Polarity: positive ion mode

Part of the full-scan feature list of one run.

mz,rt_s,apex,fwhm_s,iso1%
146.169,42,2.7e2,5,-
110.005,43,7.6e2,3,-
223.993,43,4.8e2,4,-
200.978,43,3.5e2,4,-
112.011,43,2.7e2,5,-
125.991,43,2.2e2,4,-
198.945,44,3.5e2,4,20
111.014,44,3.0e2,4,-
182.968,44,2.6e2,4,-
114.104,45,3.8e2,3,-
131.132,45,3.7e2,7,11
320.870,46,8.1e2,2,-
122.927,47,1.0e3,4,-
632.651,47,7.3e2,2,-
716.612,47,7.1e2,2,-
464.731,47,6.0e2,2,-
548.693,47,5.9e2,2,-
718.610,47,5.6e2,2,-
634.650,47,5.0e2,2,-
800.571,47,4.3e2,2,-
382.769,47,4.3e2,2,-
974.452,47,2.7e2,2,-
976.451,47,2.5e2,2,-
290.852,48,2.4e3,4,5
206.888,48,1.6e3,3,-
542.733,48,7.3e2,3,-
458.773,48,5.8e2,4,-
208.891,48,4.9e2,4,-
544.732,48,4.1e2,3,-
460.772,48,2.9e2,3,-
706.594,48,2.5e2,2,-
251.034,49,1.8e3,3,-
181.967,49,8.7e2,2,-
208.979,49,6.6e2,3,-
112.900,49,5.4e2,2,-
222.993,49,1.3e3,2,-
253.037,49,3.5e2,3,-
224.995,49,2.3e2,2,-
213.080,50,8.6e2,3,-
176.129,50,4.2e2,2,-
296.072,50,2.7e2,2,-
240.873,50,3.7e2,2,-
139.919,50,3.4e2,3,-
159.081,52,2.9e2,2,-
214.065,52,2.5e2,3,-
219.031,53,3.0e2,6,-
455.117,53,1.2e3,3,20
353.089,54,3.7e2,3,-
263.021,55,4.3e2,8,-
517.008,55,3.3e2,3,-
117.076,55,3.2e2,3,-
323.080,55,3.0e2,2,-
859.120,55,2.6e2,2,-
458.188,56,1.0e3,2,-
723.194,56,9.3e2,3,25
1407.418,56,3.5e2,2,-
148.067,56,2.6e2,4,-
382.085,56,9.6e2,4,-
383.085,56,7.8e2,4,18
325.116,56,7.2e2,2,-
1065.305,56,5.0e2,3,-
490.182,56,4.4e2,3,24
783.219,56,3.7e2,3,-
343.127,56,3.3e2,2,-
127.043,56,3.3e2,3,-
586.211,56,3.0e2,2,-
543.132,57,1.1e3,4,23
244.094,57,1.1e3,2,17
664.118,57,4.0e2,3,29
145.055,57,2.5e2,3,14
256.088,57,2.4e2,2,-
279.053,57,2.1e2,3,-
104.109,58,2.8e2,10,10
177.044,72,2.1e2,6,-
118.089,77,2.5e2,4,-
130.087,78,4.4e2,2,-
150.062,86,2.3e2,5,9
251.075,86,2.1e2,7,13
974.205,87,5.0e2,6,44
615.176,87,2.5e2,6,30
308.076,87,2.3e3,5,-
309.100,87,8.4e2,10,-
179.053,87,5.5e2,8,9
308.521,87,3.5e2,5,-
308.601,87,2.6e2,4,-
310.093,88,5.0e2,9,-
974.201,88,4.9e2,4,-
233.063,88,2.1e2,8,-
664.111,88,2.1e2,7,-
482.109,90,6.5e2,7,26
118.036,96,2.6e2,9,-
332.136,110,9.7e2,3,21
482.100,112,3.0e2,2,-
613.160,112,1.2e3,3,29
307.079,112,1.0e3,3,-
308.090,112,3.6e2,4,-
484.119,113,4.3e2,4,27
307.586,113,3.5e2,4,-
182.086,113,3.1e2,3,17
132.104,118,3.5e2,4,-
210.068,118,2.2e2,2,-
372.119,118,2.2e2,3,-
121.067,120,3.1e2,3,13
132.104,124,4.1e2,3,-
180.093,130,2.6e2,2,-
294.104,132,3.1e3,5,16
132.044,132,1.9e3,5,-
374.060,132,9.7e2,5,19
747.105,132,9.0e2,4,31
132.332,132,3.6e2,3,-
1120.150,132,2.6e2,4,45
1413.247,132,2.5e2,3,66
132.384,132,2.4e2,3,-
1493.205,132,2.2e2,4,65
667.151,133,3.1e3,4,29
1040.193,133,6.4e2,4,42
960.238,133,3.3e2,4,44
134.050,133,3.1e2,5,9
133.057,133,3.1e2,5,-
1094.114,134,3.3e2,6,-
347.019,136,2.6e2,5,-
427.980,136,2.2e2,5,24
538.128,138,9.9e2,3,24
224.083,141,2.9e2,3,-
386.133,141,2.8e2,2,-
146.066,142,2.2e2,3,-
209.047,144,5.4e2,2,-
180.069,144,3.6e2,2,-
227.081,144,3.0e2,2,-
164.074,145,3.4e2,3,-
192.070,145,2.2e2,2,-
381.004,151,2.8e2,4,29
310.079,151,1.1e3,3,-
328.091,151,8.9e2,2,-
522.115,151,6.2e2,2,26
166.040,151,6.0e2,3,-
735.126,151,3.8e2,3,27
148.028,151,3.5e2,5,11
118.034,152,4.9e2,3,8
461.967,152,3.7e2,4,24
311.088,152,2.1e2,2,-
166.088,153,6.2e2,4,-
120.081,154,6.3e2,2,-
370.004,158,3.2e2,3,-
384.118,158,3.1e2,3,19
155.038,158,2.8e2,3,-
125.026,164,3.4e2,3,13
238.097,168,1.2e3,3,20
400.146,169,1.5e3,3,23
534.024,169,4.2e2,4,24
879.240,169,3.5e2,2,-
453.060,169,2.6e2,3,35
793.103,169,2.5e2,2,-
188.114,169,5.6e2,3,14
192.144,174,5.4e2,3,-
146.068,175,3.8e2,3,10
342.108,184,4.2e2,3,19
180.056,184,3.7e2,3,-
395.018,184,2.7e2,4,-
475.981,184,2.6e2,2,31
324.100,184,2.7e2,3,18
446.021,184,2.1e2,3,18
162.047,184,2.1e2,3,-
191.038,193,3.8e2,3,-
205.103,193,2.5e2,4,16
188.074,194,4.9e2,3,17
548.040,199,3.8e2,5,24
907.272,199,4.0e3,3,36
987.223,199,1.1e3,3,38
1041.140,199,3.2e2,3,-
1040.137,199,2.6e2,3,-
414.155,200,3.9e3,3,-
252.103,200,2.7e3,3,-
862.220,200,2.0e3,3,39
415.172,200,1.3e3,3,-
416.167,200,8.3e2,3,20
253.118,200,8.0e2,3,-
207.063,200,7.8e2,4,17
381.144,200,7.4e2,3,23
494.121,200,6.2e2,3,19
254.114,200,6.0e2,3,-
184.120,200,4.8e2,3,-
369.116,200,4.8e2,4,20
942.172,200,2.2e2,3,42
203.136,200,2.9e2,4,-
130.069,200,2.7e2,3,-
467.074,201,2.3e2,5,28
270.102,203,2.5e2,7,14
432.153,204,2.3e2,14,-
207.069,205,3.2e2,2,-
249.093,209,2.1e2,3,-
279.139,213,4.3e2,3,21
369.123,220,2.6e2,3,-
773.211,223,2.7e2,2,42
741.224,224,4.2e3,3,35
595.166,224,1.0e3,3,34
433.115,224,6.8e2,3,25
194.074,224,2.1e2,4,-
356.123,224,2.1e2,3,-
398.190,228,2.8e2,3,-
664.110,229,6.5e2,3,-
607.144,229,6.3e2,3,53
665.116,229,4.8e2,3,28
635.156,229,4.8e2,3,32
790.275,229,4.5e2,3,-
795.229,229,4.3e2,2,37
387.132,229,4.0e2,3,20
827.166,229,3.8e2,3,44
800.203,229,3.7e2,2,85
826.162,229,3.0e2,2,-
441.052,229,2.8e2,4,-
425.089,229,2.7e2,3,-
224.075,229,2.5e2,4,-
225.076,229,1.8e3,4,-
208.078,229,5.2e2,4,-
404.161,229,4.3e2,3,-
386.126,229,3.7e2,4,-
226.087,229,3.2e2,3,17
440.047,229,2.8e2,5,-
549.187,229,2.8e2,3,30
207.486,229,2.3e2,2,-
325.118,229,2.1e2,4,-
400.132,230,3.6e2,3,-
920.119,230,2.9e2,2,78
399.123,231,1.8e3,4,-
877.188,231,4.6e2,2,-
558.195,231,2.4e2,2,37
238.079,231,2.2e2,3,-
319.149,231,2.1e2,2,-
160.079,231,7.7e2,4,21
533.000,231,2.8e2,4,26
193.130,234,5.8e2,3,15
209.159,234,2.8e2,3,15
440.043,237,2.8e2,3,-
425.090,237,2.3e2,3,-
757.218,238,2.9e3,3,36
207.067,238,8.5e2,3,-
404.158,238,6.6e2,3,22
441.050,238,2.4e2,3,-
225.082,238,4.1e2,3,22
207.144,240,3.4e2,3,21
209.160,241,2.7e2,3,-
1343.346,249,2.6e2,3,70
595.166,255,1.2e3,3,30
340.164,256,2.3e2,3,-
235.628,260,2.3e2,2,-
399.127,266,3.8e2,3,-
237.075,266,3.7e2,3,-
160.081,266,3.3e2,4,16
423.052,266,2.3e2,2,38
799.339,267,4.5e2,3,40
208.088,267,3.7e2,3,17
370.141,267,2.5e2,3,-
579.170,276,1.7e3,3,31
433.116,276,8.3e2,3,26
503.192,279,2.8e2,4,-
188.115,287,4.1e2,4,-
705.126,292,3.1e2,4,-
527.179,292,2.7e2,3,28
207.055,292,1.8e3,3,-
1075.160,292,1.5e3,4,52
340.081,292,1.0e3,4,-
1415.239,292,9.7e2,3,63
735.086,292,8.2e2,4,38
208.078,292,7.0e2,4,21
698.192,292,6.3e2,3,36
1045.199,292,6.3e2,4,51
341.090,292,6.2e2,4,22
323.081,292,6.0e2,3,22
207.487,292,5.0e2,3,-
1074.153,292,4.7e2,4,-
358.118,292,4.3e2,4,20
225.082,292,4.2e2,4,16
175.043,292,3.5e2,4,15
703.147,292,3.0e2,3,41
1385.281,292,2.3e2,3,59
647.125,293,2.0e3,4,32
679.151,293,2.8e2,4,64
325.063,293,2.7e2,4,19
517.137,293,2.7e2,3,29
207.061,297,1.4e3,4,-
735.087,297,8.3e2,3,39
358.117,297,6.7e2,3,-
734.078,297,4.1e2,3,-
435.028,297,3.8e2,5,-
705.126,297,3.5e2,3,32
341.091,297,3.1e2,4,-
395.013,297,3.0e2,4,23
436.032,297,2.4e2,4,28
222.098,311,1.6e3,2,-
384.153,311,1.6e3,4,22
847.251,311,9.7e2,3,35
224.101,311,2.5e2,4,14
437.065,311,5.9e2,5,31
124.116,311,5.3e2,4,13
518.029,311,4.1e2,5,27
223.110,311,3.0e2,4,-
204.094,311,2.9e2,3,-
575.177,325,1.7e3,4,34
465.100,325,3.6e2,4,27
1202.386,325,3.1e2,3,61
592.182,325,2.5e2,4,43
202.128,342,7.2e2,3,-
369.122,345,6.6e2,5,22
766.142,352,2.1e2,4,-
875.282,353,1.9e3,5,42
399.176,353,5.8e2,5,-
237.122,353,5.7e2,5,-
238.120,353,4.5e2,5,14
218.109,353,3.7e2,6,15
955.237,353,3.5e2,5,39
534.046,353,2.5e2,6,-
398.166,353,2.4e3,4,-
236.111,353,2.2e3,4,-
451.081,353,7.5e2,7,30
138.131,353,6.5e2,6,14
532.046,353,5.2e2,7,-
400.171,353,3.7e2,5,23
478.127,353,3.3e2,4,23
524.137,353,2.4e2,5,35
202.132,354,2.4e2,7,16
422.132,354,2.3e2,7,26
158.967,497,3.3e2,321,-
387.180,537,1.7e3,17,-
388.188,537,5.3e2,14,-
105.074,537,2.2e2,14,-
404.211,537,3.4e2,7,30
790.379,537,2.2e2,5,50
418.226,539,3.6e2,29,26
454.440,889,2.7e2,10,-
270.285,892,2.3e2,12,-
496.483,893,2.3e2,12,-
282.284,895,5.1e2,11,27
524.517,898,2.1e2,20,-
452.425,903,2.9e2,83,-
456.459,905,2.1e2,58,-
182.970,906,2.2e2,42,-
464.427,908,2.5e2,93,-
528.440,908,2.1e2,6,-
454.438,909,3.1e2,47,42
528.445,910,2.1e2,5,-
476.427,910,2.2e2,20,-
182.973,911,2.3e2,16,-
490.441,911,2.8e2,175,-
111.020,913,9.6e2,135,-
112.020,913,5.5e2,62,-
542.467,913,2.1e2,26,-
480.459,914,4.7e2,62,-
466.442,914,3.7e2,97,-
139.994,914,3.5e2,55,-
111.526,914,2.1e2,50,-
504.456,916,3.4e2,186,-
580.577,916,2.5e2,10,-
478.441,916,3.4e2,199,-
100.512,916,3.2e2,48,-
470.474,916,2.8e2,79,-
606.601,916,2.3e2,9,-
184.992,918,3.3e2,76,-
512.517,918,3.0e2,17,-
468.456,918,4.0e2,85,44
570.485,918,2.4e2,38,-
438.406,920,2.2e2,45,-
547.507,920,2.1e2,19,-
492.459,921,4.6e2,97,-
540.551,922,2.3e2,23,-
506.475,922,5.6e2,97,-
482.471,924,5.1e2,66,-
481.456,924,2.3e2,68,-
518.474,925,4.0e2,125,-
495.475,925,2.7e2,92,-
497.490,926,2.4e2,73,-
494.474,927,5.9e2,96,-
556.481,927,2.1e2,4,-
614.530,928,2.5e2,7,-
521.489,931,3.1e2,104,-
519.475,931,2.5e2,55,-
508.490,933,6.5e2,97,-
510.504,933,6.3e2,111,-
484.489,933,3.3e2,74,40
584.521,934,2.3e2,13,-
614.542,937,3.2e2,10,-
534.504,937,6.4e2,163,-
646.627,937,2.4e2,34,-
523.504,938,3.5e2,113,-
596.611,938,2.4e2,28,-
512.520,938,4.0e2,58,-
520.489,939,6.0e2,170,-
556.483,940,2.4e2,19,-
614.547,940,3.1e2,6,-
454.436,940,2.5e2,9,-
516.459,940,2.4e2,90,-
610.617,940,2.4e2,9,43
586.539,941,2.9e2,4,-
542.464,941,2.1e2,20,-
530.471,942,2.9e2,160,-
511.505,942,2.8e2,90,-
493.458,942,2.3e2,122,-
536.519,942,7.2e2,157,-
483.473,943,2.2e2,96,-
577.555,944,2.6e2,16,-
